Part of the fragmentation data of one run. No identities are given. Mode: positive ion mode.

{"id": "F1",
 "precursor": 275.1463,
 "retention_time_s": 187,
 "moz": [81.9967,84.0124,86.0291,96.0129,97.9943,98.0304,100.0100,100.0816,109.9956,114.0274,115.0107,116.0798,124.0130,128.0082,129.0094,131.0337,142.0254,143.0103,143.0299,146.0206,160.0367,163.0637],
 "ab": [0.21,0.03,0.07,0.05,0.12,0.08,0.37,0.05,0.26,0.10,0.05,0.37,0.17,1.00,0.06,0.03,0.43,0.04,0.05,0.05,0.10,0.04]}

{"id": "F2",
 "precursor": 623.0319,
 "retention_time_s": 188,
 "moz": [269.9238,289.9320,331.9445,333.9398,351.9496,352.9360,393.9637,413.9701,415.9666,455.9814,457.9810,475.9900,477.9856,540.0038,541.0089,558.0149,623.0314],
 "ab": [0.05,0.06,0.10,0.05,0.06,0.04,0.16,0.12,0.11,0.13,0.04,0.19,0.32,0.80,0.08,0.28,1.00]}

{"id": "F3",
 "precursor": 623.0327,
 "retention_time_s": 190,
 "moz": [269.9224,289.9310,331.9451,351.9524,393.9626,413.9709,415.9666,455.9828,457.9803,475.9900,477.9857,540.0040,541.0059,558.0164,623.0325],
 "ab": [0.04,0.05,0.08,0.06,0.14,0.07,0.11,0.14,0.06,0.17,0.26,0.79,0.08,0.28,1.00]}

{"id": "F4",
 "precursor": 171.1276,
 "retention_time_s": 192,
 "moz": [72.0111,73.0153,79.0204,83.0534,87.9823,89.0402,90.0400,108.9988,115.0252,149.9924,169.0493,171.1266],
 "ab": [1.00,0.10,0.06,0.21,0.04,0.23,0.04,0.04,0.04,0.06,0.05,0.34]}

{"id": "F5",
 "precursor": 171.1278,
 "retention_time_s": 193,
 "moz": [72.0113,73.0178,81.0374,83.0537,84.9286,89.0400,90.9493,91.0242,171.1273],
 "ab": [1.00,0.04,0.03,0.08,0.03,0.21,0.04,0.05,0.13]}

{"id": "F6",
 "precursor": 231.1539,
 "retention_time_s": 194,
 "moz": [71.0157,84.0131,98.0305,99.0147,116.0432,116.0793,117.0276],
 "ab": [0.04,0.63,0.42,1.00,0.04,0.15,0.06]}

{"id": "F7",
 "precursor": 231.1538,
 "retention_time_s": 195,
 "moz": [71.0166,84.0127,84.9976,98.0307,99.0147,100.0179,102.0263,116.0424,116.0798,117.0271],
 "ab": [0.04,0.90,0.05,0.43,1.00,0.04,0.03,0.04,0.14,0.10]}

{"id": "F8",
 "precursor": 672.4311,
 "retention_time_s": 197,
 "moz": [86.0652,131.0910,132.0762,159.0910,187.0872,197.1086,214.1359,225.1040,242.1346,243.1362,255.1523,282.1638,300.1789,301.1798,317.2070,355.2235,356.2282,373.2345,410.2299,428.2444,429.2440,541.3315],
 "ab": [0.24,0.13,0.11,0.23,0.51,0.10,0.21,0.08,1.00,0.13,0.07,0.07,0.41,0.08,0.07,0.24,0.08,0.09,0.06,0.44,0.14,0.14]}

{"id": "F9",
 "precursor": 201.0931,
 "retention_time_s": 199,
 "moz": [67.0200,71.0150,79.0194,81.0389,91.0227,93.0398,95.0183,95.0554,97.0366,109.0736,118.9888,119.0590,137.0711,167.0144,175.0551,184.0924,185.0993],
 "ab": [0.13,0.09,0.05,0.11,0.19,0.32,0.04,1.00,0.03,0.19,0.03,0.11,0.08,0.05,0.03,0.15,0.17]}

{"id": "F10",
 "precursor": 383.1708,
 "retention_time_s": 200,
 "moz": [93.0393,119.0575,143.0082,147.0565,157.0791,161.0353,161.0729,169.0783,171.0053,178.0262,185.0193,189.0693,201.1054,213.1087,250.0525,265.1431,268.0648,269.0692,283.1524,324.2065,381.1837,383.1696],
 "ab": [0.05,0.04,0.04,0.05,0.06,0.08,0.11,0.04,0.04,0.16,0.04,0.05,0.04,0.05,0.08,0.08,1.00,0.10,0.11,0.04,0.05,0.68]}

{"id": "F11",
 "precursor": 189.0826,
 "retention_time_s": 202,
 "moz": [80.0175,103.0255,120.0177,120.0529,131.0247,132.0191,133.0262,134.0334,144.0561,145.0510,146.0358,146.0594,147.0634,148.0527,149.0493,157.0291,159.0700,161.0853,162.0678,172.0537,174.0575,189.0814],
 "ab": [0.15,0.22,0.14,0.15,0.12,0.10,0.29,0.16,0.17,0.20,0.10,1.00,0.14,0.24,0.11,0.12,0.13,0.91,0.09,0.14,0.12,0.55]}

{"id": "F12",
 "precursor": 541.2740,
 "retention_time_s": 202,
 "moz": [100.0107,123.0898,127.0075,128.0087,146.0234,164.0334,184.0644,185.0781,186.0851,203.0858,231.0819,301.1681,360.2068,361.2094,378.2231,403.2335,421.2448,437.2439,498.3336,499.3379,500.3309,523.2595],
 "ab": [0.09,0.08,0.31,0.18,0.09,0.15,0.07,0.94,0.28,0.06,0.13,0.11,0.18,0.10,0.17,0.08,0.15,0.15,1.00,0.39,0.07,0.26]}

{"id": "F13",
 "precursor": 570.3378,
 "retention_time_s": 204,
 "moz": [104.0775,105.0816,120.0549,124.9746,184.0527,185.0578,196.0362,212.0315,214.0464,258.0384,258.0982,259.0687,277.2028,412.2062,413.2062,452.2356,516.3046,534.3188,552.3253,568.3225,570.3385],
 "ab": [0.27,0.03,0.04,0.04,1.00,0.09,0.03,0.04,0.07,0.12,0.04,0.03,0.08,0.10,0.04,0.04,0.04,0.08,0.09,0.04,0.12]}

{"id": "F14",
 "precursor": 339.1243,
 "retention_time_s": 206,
 "moz": [105.0423,107.0217,107.0576,117.0301,118.0375,130.0392,131.0443,134.0347,135.0538,143.0369,144.0511,145.0540,151.0163,156.0499,157.0523,158.0603,161.0465,171.0695,173.0508,201.0831,202.0851,339.1239],
 "ab": [0.09,0.33,0.09,0.24,0.13,0.78,0.14,0.14,0.22,0.33,0.29,0.17,0.30,0.10,0.42,0.91,0.12,0.22,0.11,0.74,0.08,1.00]}

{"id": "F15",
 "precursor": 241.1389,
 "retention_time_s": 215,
 "moz": [97.0100,113.0431,125.0439,139.0617,140.0692,153.0423,154.0455,167.0599,168.0673,169.0705,182.0844,183.0923,184.0945,241.1384],
 "ab": [0.04,0.03,0.05,0.07,0.08,0.97,0.06,0.66,1.00,0.08,0.10,0.62,0.05,0.28]}

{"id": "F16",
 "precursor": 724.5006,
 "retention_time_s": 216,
 "moz": [86.0653,183.1289,184.1327,185.1444,189.1040,211.1258,212.1284,213.1416,214.1457,227.1578,302.1978,324.2183,325.2217,326.2312,399.2525,400.2563,423.2884,437.3058,512.3391,536.3806,649.4616,724.4966],
 "ab": [0.06,0.40,0.05,0.12,0.11,0.59,0.08,0.31,0.04,0.04,0.04,0.33,0.04,0.06,1.00,0.26,0.06,0.04,0.07,0.09,0.05,0.08]}

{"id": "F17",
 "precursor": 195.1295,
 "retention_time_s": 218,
 "moz": [81.0135,109.0477,125.0810,137.0459,138.0491,180.1052,195.1295],
 "ab": [0.04,0.03,0.15,1.00,0.07,0.17,0.29]}

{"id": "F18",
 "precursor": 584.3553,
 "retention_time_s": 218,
 "moz": [86.0651,104.0785,124.9752,184.0527,185.0541,206.1018,412.2032,429.1887,466.2424,516.3082,534.3182,535.3132,552.3201,566.3422,584.3547],
 "ab": [0.07,0.12,0.04,1.00,0.05,0.03,0.05,0.03,0.04,0.03,0.06,0.05,0.03,0.07,0.11]}

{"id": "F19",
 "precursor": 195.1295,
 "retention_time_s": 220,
 "moz": [81.0123,109.0477,125.0814,135.0176,137.0461,138.0492,180.1044,195.1306],
 "ab": [0.06,0.03,0.14,0.04,1.00,0.06,0.15,0.18]}

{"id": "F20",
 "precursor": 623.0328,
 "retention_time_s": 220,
 "moz": [289.9298,291.9260,331.9436,351.9529,393.9638,413.9702,415.9652,455.9843,475.9891,477.9842,478.9858,540.0042,541.0073,558.0144,623.0312],
 "ab": [0.06,0.04,0.09,0.05,0.16,0.11,0.13,0.15,0.17,0.29,0.04,0.82,0.09,0.27,1.00]}

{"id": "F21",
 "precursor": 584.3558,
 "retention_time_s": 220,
 "moz": [104.0784,123.0902,124.9710,130.0223,133.0770,184.0530,185.0594,205.0455,293.1508,361.2017,394.1942,412.2055,443.2588,466.2564,497.2804,525.2374,534.3138,552.3359,558.0228,566.3356,581.3559,584.3567],
 "ab": [0.31,0.05,0.04,0.04,0.05,1.00,0.07,0.05,0.04,0.06,0.05,0.07,0.05,0.14,0.05,0.05,0.13,0.05,0.07,0.04,0.04,0.13]}

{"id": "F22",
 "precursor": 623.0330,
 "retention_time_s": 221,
 "moz": [289.9296,331.9441,351.9508,393.9645,413.9691,415.9673,455.9825,475.9909,477.9859,540.0041,541.0051,558.0135,623.0327],
 "ab": [0.05,0.07,0.05,0.16,0.10,0.11,0.13,0.17,0.38,0.77,0.09,0.28,1.00]}

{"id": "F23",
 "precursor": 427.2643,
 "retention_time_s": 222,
 "moz": [79.0236,84.0143,97.0333,107.0581,109.0727,115.0220,119.0579,124.0854,131.0596,133.0747,137.0719,147.0948,151.0899,159.0954,169.0760,183.0968,184.0508,188.1103,197.1110,243.1263,425.2407,427.2619],
 "ab": [0.08,0.13,0.09,0.09,0.15,0.09,0.09,0.10,0.16,0.10,0.10,0.10,0.11,0.11,0.08,0.08,0.11,0.09,0.08,0.10,0.16,1.00]}

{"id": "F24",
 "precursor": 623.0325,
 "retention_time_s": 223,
 "moz": [289.9319,291.9252,331.9421,351.9517,353.9479,373.9567,393.9634,395.9601,413.9708,415.9650,455.9814,457.9756,475.9886,477.9851,540.0049,541.0085,558.0148,623.0325],
 "ab": [0.05,0.05,0.13,0.08,0.05,0.05,0.22,0.05,0.12,0.13,0.13,0.07,0.19,0.38,0.89,0.11,0.26,1.00]}

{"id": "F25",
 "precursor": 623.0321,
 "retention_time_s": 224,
 "moz": [269.9214,289.9318,331.9444,333.9416,351.9510,353.9458,393.9619,413.9716,415.9661,455.9820,457.9792,475.9892,477.9861,540.0035,541.0067,558.0133,623.0319],
 "ab": [0.04,0.06,0.11,0.05,0.08,0.04,0.20,0.12,0.12,0.17,0.05,0.22,0.33,0.86,0.09,0.26,1.00]}

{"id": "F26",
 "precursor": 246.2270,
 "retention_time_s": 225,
 "moz": [70.0312,85.0692,88.0446,89.0486,102.0618,106.0571,172.0899,173.1011,183.0945,184.1859,187.0914,202.1968,228.2154,229.2182,244.1917,246.2272],
 "ab": [0.03,0.01,0.13,0.01,0.04,0.12,0.01,0.01,0.01,0.01,0.01,0.04,0.23,0.05,0.08,1.00]}

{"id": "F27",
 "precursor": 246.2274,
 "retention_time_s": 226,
 "moz": [70.0325,79.0224,81.0378,83.0540,88.0450,95.0304,97.0341,102.0632,105.0402,106.0577,107.0576,111.0531,121.0137,125.0676,139.0262,145.0769,163.1267,202.1966,228.2160,229.2151,244.1908,246.2271],
 "ab": [0.04,0.02,0.02,0.03,0.14,0.02,0.02,0.08,0.02,0.13,0.04,0.02,0.02,0.02,0.03,0.02,0.03,0.03,0.20,0.02,0.03,1.00]}

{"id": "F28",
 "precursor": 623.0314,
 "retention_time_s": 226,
 "moz": [289.9309,331.9438,351.9515,353.9461,393.9631,413.9717,415.9665,455.9838,457.9781,475.9905,477.9846,540.0042,541.0051,558.0151,623.0322],
 "ab": [0.04,0.08,0.05,0.04,0.16,0.12,0.11,0.15,0.05,0.17,0.29,0.86,0.08,0.22,1.00]}

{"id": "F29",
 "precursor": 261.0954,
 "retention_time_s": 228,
 "moz": [84.0141,88.0444,91.0225,98.0307,99.0130,107.0553,109.0463,127.0064,128.0343,130.9748,147.0665,149.0444,150.0522,164.0712,165.0798,166.0823,179.0976,180.1023,214.1983,215.2008,244.2096,259.0990],
 "ab": [0.07,0.12,0.05,0.06,0.08,0.05,0.08,0.11,0.04,0.05,0.08,0.08,0.13,0.25,0.39,0.07,1.00,0.22,0.89,0.08,0.07,0.09]}

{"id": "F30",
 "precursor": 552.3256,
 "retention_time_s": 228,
 "moz": [86.0691,104.0782,121.0741,124.9731,161.1101,184.0527,185.0578,214.0457,277.1645,277.2050,351.2423,362.2249,380.2357,508.2786,513.2817,516.2963,532.3377,534.3115,549.3000,549.3365,550.3086,552.3190],
 "ab": [0.04,0.22,0.04,0.05,0.04,1.00,0.06,0.07,0.06,0.05,0.05,0.04,0.14,0.10,0.05,0.04,0.04,0.08,0.04,0.04,0.04,0.15]}

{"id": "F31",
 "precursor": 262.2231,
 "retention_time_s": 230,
 "moz": [88.0447,118.0606,121.0758,127.0063,130.9758,186.0828,214.1984,215.2014,244.2077,262.2235],
 "ab": [0.25,0.11,0.04,0.07,0.06,0.04,1.00,0.13,0.03,0.30]}

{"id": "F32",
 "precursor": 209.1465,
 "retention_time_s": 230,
 "moz": [79.0215,80.0176,91.0212,96.0389,105.0427,121.0385,123.0289,124.0368,125.0438,137.0445,138.0543,139.0984,151.0609,152.0701,153.0770,166.0889,167.0953,168.0990,209.1463],
 "ab": [0.03,0.06,0.03,0.04,0.03,0.07,0.57,0.41,0.11,0.04,0.03,0.06,0.04,0.03,0.07,0.19,1.00,0.11,0.35]}

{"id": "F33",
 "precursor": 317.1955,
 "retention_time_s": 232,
 "moz": [81.9972,97.9937,100.0094,107.0547,109.9958,114.0278,121.0759,124.0128,128.0081,129.0097,142.0244,142.1346,143.0067,143.0609,146.0208,158.1308,159.1354,160.0376,161.0405,186.0838,257.1363,275.1482],
 "ab": [0.20,0.11,0.33,0.05,0.18,0.09,0.06,0.15,1.00,0.05,0.71,0.12,0.06,0.04,0.10,0.89,0.08,0.19,0.05,0.05,0.20,0.05]}

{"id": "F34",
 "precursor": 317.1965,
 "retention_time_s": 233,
 "moz": [81.9962,100.0102,105.0397,109.0720,109.9955,110.0415,114.0281,115.0137,124.0135,128.0078,129.0170,142.0249,142.1360,143.0580,146.0194,158.1318,160.0367,200.1248,203.0817,217.1397,273.0997,317.1940],
 "ab": [0.18,0.24,0.13,0.07,0.09,0.07,0.09,0.06,0.11,1.00,0.06,0.57,0.11,0.09,0.10,0.82,0.13,0.07,0.06,0.06,0.06,0.07]}

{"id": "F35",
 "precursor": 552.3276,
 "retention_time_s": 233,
 "moz": [86.0656,104.0778,124.9732,184.0531,185.0562,214.0447,508.2790,534.3190,552.3290],
 "ab": [0.06,0.17,0.03,1.00,0.08,0.05,0.06,0.05,0.10]}

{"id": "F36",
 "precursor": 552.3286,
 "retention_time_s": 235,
 "moz": [104.0782,124.9736,184.0533,185.0557,452.2364,508.2814,534.3188,535.3175,552.3260],
 "ab": [0.27,0.06,1.00,0.04,0.04,0.04,0.09,0.03,0.14]}

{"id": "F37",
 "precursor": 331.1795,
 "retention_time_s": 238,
 "moz": [95.0562,143.0607,145.0403,145.0753,157.0423,159.0582,161.0699,171.0586,185.0788,187.0913,188.0682,189.0691,203.0875,204.0936,215.0879,227.1259,229.1048,264.1839,267.1591,285.1743,313.1643,331.1790],
 "ab": [0.05,0.05,0.15,0.06,0.07,0.11,0.11,0.18,0.08,0.05,0.06,0.05,1.00,0.08,0.14,0.17,0.11,0.05,0.06,0.07,0.06,0.23]}

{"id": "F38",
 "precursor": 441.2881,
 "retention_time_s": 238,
 "moz": [93.0395,107.0560,109.0363,123.0539,123.0902,127.0081,135.0923,145.0779,149.1080,157.0797,173.0735,175.0921,185.0751,195.0986,197.0777,209.1114,225.1089,235.1342,253.1440,407.2867,421.2505,439.2640],
 "ab": [0.69,0.48,0.41,0.41,1.00,0.42,0.61,0.43,0.45,0.59,0.52,0.45,0.57,0.40,0.41,0.50,0.59,0.56,0.45,0.52,0.50,0.40]}

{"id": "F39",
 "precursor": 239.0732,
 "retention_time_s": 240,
 "moz": [123.0652,151.0630,152.0665,161.0847,166.0880,169.0753,179.0972,193.1136,224.0980],
 "ab": [0.06,1.00,0.09,0.03,0.17,0.04,0.03,0.07,0.09]}

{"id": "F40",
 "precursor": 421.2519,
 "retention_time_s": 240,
 "moz": [95.0312,107.0545,109.0705,110.0444,121.0769,127.0079,135.0903,137.0706,147.0951,156.0558,159.0916,184.0526,185.0774,186.0842,195.0954,239.1244,261.1434,265.1481,337.2031,419.2019,419.2352,421.2487],
 "ab": [0.08,0.05,0.07,0.07,0.06,0.09,0.06,0.05,0.06,0.07,0.06,0.05,0.07,0.06,0.06,0.07,0.09,0.07,0.07,0.06,0.21,1.00]}

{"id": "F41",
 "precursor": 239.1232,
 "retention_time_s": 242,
 "moz": [95.0304,123.0647,137.0825,151.0631,152.0672,165.0799,166.0877,169.0754,179.0968,193.1132,224.0980,239.1232],
 "ab": [0.06,0.04,0.03,1.00,0.09,0.03,0.16,0.05,0.04,0.05,0.06,0.41]}

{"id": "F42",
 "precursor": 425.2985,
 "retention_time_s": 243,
 "moz": [95.0544,105.0421,107.0563,110.0439,119.0583,135.0947,157.0785,175.1281,178.0276,183.0964,185.0753,186.0854,209.1149,211.1297,234.1229,239.1253,265.1417,267.1613,268.0649,365.2747,422.2581,423.2661],
 "ab": [0.08,0.12,0.10,0.15,0.09,0.08,0.12,0.11,0.09,0.11,0.19,0.11,0.10,0.09,0.09,0.09,0.10,0.08,0.70,0.09,0.08,1.00]}

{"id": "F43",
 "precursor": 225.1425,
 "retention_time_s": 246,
 "moz": [97.0461,137.0459,138.0489,151.0633,152.0710,153.0746,167.0960,168.0993,225.1425],
 "ab": [0.04,0.96,0.08,0.15,1.00,0.08,0.79,0.08,0.30]}

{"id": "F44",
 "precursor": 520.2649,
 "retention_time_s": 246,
 "moz": [93.0402,95.0556,109.0737,147.0901,156.0542,159.0937,161.1114,184.0533,185.0775,192.0433,243.1959,261.2068,317.2323,335.2504,336.2512,415.2874,456.3217,457.3169,502.3250,503.3279,517.2961,518.3145],
 "ab": [0.15,0.16,0.15,0.14,0.14,0.13,0.13,1.00,0.18,0.19,0.15,0.25,0.13,0.43,0.26,0.15,0.29,0.20,0.53,0.20,0.28,0.30]}

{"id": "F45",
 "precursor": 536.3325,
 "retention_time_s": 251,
 "moz": [86.0651,104.0783,124.9736,184.0529,185.0559,518.3210,519.3251],
 "ab": [0.04,0.14,0.05,1.00,0.06,0.14,0.04]}

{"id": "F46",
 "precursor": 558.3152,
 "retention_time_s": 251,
 "moz": [86.0654,104.0778,127.0215,146.9583,147.0936,160.0352,184.0518,185.0751,192.0454,373.2279,374.2250,375.2413,376.2411,383.2055,383.2771,499.2408,500.2451,515.2970,517.3069,555.3615,556.3459,558.3140],
 "ab": [0.07,0.24,0.11,0.19,0.07,0.06,0.16,0.08,0.06,0.10,0.07,0.22,0.10,0.09,0.06,1.00,0.19,0.07,0.12,0.07,0.07,0.15]}

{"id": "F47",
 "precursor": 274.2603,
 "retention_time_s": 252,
 "moz": [70.0316,88.0447,102.0620,106.0576,212.2198,230.2305,256.2485,257.2527,274.2602],
 "ab": [0.02,0.08,0.04,0.11,0.01,0.03,0.17,0.03,1.00]}

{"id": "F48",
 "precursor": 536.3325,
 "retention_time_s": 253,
 "moz": [86.0651,104.0784,124.9731,184.0529,185.0566,500.3105,518.3205,519.3225],
 "ab": [0.04,0.25,0.04,1.00,0.06,0.04,0.25,0.07]}

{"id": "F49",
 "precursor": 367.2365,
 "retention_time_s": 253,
 "moz": [83.0286,84.0133,84.0456,107.0580,110.0416,123.0530,127.0062,131.0244,140.0223,151.0146,151.0558,156.0534,185.0746,186.0869,191.0887,199.0934,202.0292,231.0377,235.1326,337.1963,351.1721,367.2362],
 "ab": [0.08,0.08,0.06,0.06,0.10,0.05,0.15,0.07,0.05,0.07,0.06,0.15,0.08,0.10,0.06,0.08,0.06,0.06,0.06,0.08,0.07,1.00]}

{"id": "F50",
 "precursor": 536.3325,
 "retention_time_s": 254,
 "moz": [104.0782,124.9731,184.0531,185.0575,518.3207,519.3254],
 "ab": [0.24,0.05,1.00,0.05,0.15,0.05]}

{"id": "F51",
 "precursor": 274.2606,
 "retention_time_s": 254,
 "moz": [70.0313,81.0376,88.0449,91.0226,93.0408,97.9938,102.0625,103.0657,105.0420,106.0582,130.9746,135.0916,139.0301,150.0433,212.2202,217.0568,221.0619,230.2317,231.2345,256.2482,257.2529,274.2603],
 "ab": [0.03,0.01,0.10,0.01,0.01,0.01,0.06,0.01,0.02,0.10,0.01,0.01,0.01,0.01,0.02,0.01,0.01,0.04,0.02,0.21,0.02,1.00]}

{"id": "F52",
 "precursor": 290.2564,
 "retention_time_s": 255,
 "moz": [88.0446,118.0585,242.2320,243.2354,272.2456,290.2560],
 "ab": [0.25,0.09,1.00,0.13,0.04,0.41]}

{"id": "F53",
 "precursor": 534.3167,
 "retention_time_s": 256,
 "moz": [86.0653,104.0782,184.0530,185.0574,277.2068,518.3224,519.3221,534.3167],
 "ab": [0.06,0.19,1.00,0.05,0.03,0.15,0.04,0.08]}

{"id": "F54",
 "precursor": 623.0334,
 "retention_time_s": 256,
 "moz": [259.0773,289.9302,331.9426,351.9501,393.9629,413.9694,415.9673,455.9840,457.9737,475.9899,477.9857,478.9901,540.0041,541.0081,558.0168,559.0215,623.0315],
 "ab": [0.05,0.05,0.10,0.05,0.16,0.13,0.09,0.16,0.05,0.17,0.35,0.05,0.99,0.09,0.29,0.04,1.00]}

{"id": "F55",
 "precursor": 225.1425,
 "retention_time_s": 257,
 "moz": [106.0357,119.0342,121.0494,132.0436,133.0503,135.0661,136.0747,137.0465,148.0879,149.0470,150.0552,151.0632,152.0735,160.0763,164.0726,165.0787,175.1018,179.0975,179.1330,207.1309,208.1331,225.1423],
 "ab": [0.04,0.04,0.08,0.21,0.38,0.10,0.07,0.12,0.05,0.16,0.06,0.05,0.04,0.04,0.29,0.10,0.18,0.04,0.05,1.00,0.08,0.11]}

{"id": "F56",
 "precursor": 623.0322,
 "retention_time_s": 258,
 "moz": [289.9321,331.9438,351.9516,393.9629,413.9725,415.9653,455.9829,457.9797,475.9900,477.9854,540.0042,541.0068,558.0157,623.0314],
 "ab": [0.05,0.08,0.04,0.16,0.08,0.09,0.12,0.05,0.14,0.31,0.74,0.05,0.24,1.00]}

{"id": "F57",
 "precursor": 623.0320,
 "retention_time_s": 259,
 "moz": [290.9135,331.9456,351.9489,373.9538,393.9647,413.9684,415.9647,455.9816,457.9767,475.9892,477.9846,540.0034,541.0080,558.0164,623.0315],
 "ab": [0.04,0.08,0.07,0.04,0.13,0.10,0.08,0.13,0.04,0.17,0.28,0.79,0.08,0.22,1.00]}

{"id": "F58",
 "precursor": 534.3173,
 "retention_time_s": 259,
 "moz": [86.0656,104.0781,184.0527,185.0569,258.0956,518.3197,520.3366,534.3185],
 "ab": [0.04,0.14,1.00,0.04,0.04,0.04,0.04,0.04]}

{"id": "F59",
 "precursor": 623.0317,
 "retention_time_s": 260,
 "moz": [269.9240,287.9352,289.9303,290.9149,329.9472,331.9464,351.9514,352.9385,393.9639,413.9698,415.9665,455.9804,457.9779,475.9906,477.9856,478.9804,540.0040,541.0081,558.0139,623.0313],
 "ab": [0.04,0.04,0.07,0.04,0.04,0.09,0.07,0.04,0.18,0.12,0.14,0.16,0.05,0.18,0.34,0.04,0.78,0.09,0.27,1.00]}

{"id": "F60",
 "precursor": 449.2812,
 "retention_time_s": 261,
 "moz": [84.0152,91.0243,108.0157,109.0725,110.0433,113.0070,114.0315,121.0741,127.0228,135.0925,151.0859,156.0541,161.1115,179.1227,185.0800,186.0871,192.0465,259.0809,277.2021,351.2436,447.2643,449.2827],
 "ab": [0.07,0.07,0.10,0.07,0.18,0.09,0.07,0.06,0.08,0.07,0.08,0.11,0.06,0.09,0.10,0.07,0.07,0.06,0.07,0.07,0.16,1.00]}

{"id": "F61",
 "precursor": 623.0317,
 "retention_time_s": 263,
 "moz": [269.9213,289.9293,331.9444,351.9503,353.9466,393.9632,395.9600,413.9691,415.9655,455.9812,457.9796,475.9894,477.9855,540.0036,541.0073,558.0164,623.0320],
 "ab": [0.04,0.04,0.07,0.05,0.04,0.14,0.05,0.13,0.10,0.16,0.04,0.16,0.27,0.82,0.08,0.26,1.00]}

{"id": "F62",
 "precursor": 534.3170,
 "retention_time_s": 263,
 "moz": [86.0649,104.0783,110.0399,124.9729,128.0094,184.0528,185.0564,185.0754,192.0448,518.3242],
 "ab": [0.06,0.23,0.03,0.05,0.03,1.00,0.05,0.03,0.03,0.08]}

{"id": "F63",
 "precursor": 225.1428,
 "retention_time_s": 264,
 "moz": [139.0619,152.0350,167.0597,168.0634,182.0845,225.1426],
 "ab": [0.12,0.03,1.00,0.08,0.12,0.46]}

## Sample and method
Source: Amanita muscaria subsp. flavivolvata
Mass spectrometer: impact HD
Material: mushroom fruiting body tissue
Setting: wild collected, mushroom festival, rural
Extract: methanol
Project: Mount Pisgah Mushrooms 2019 Samples
Repository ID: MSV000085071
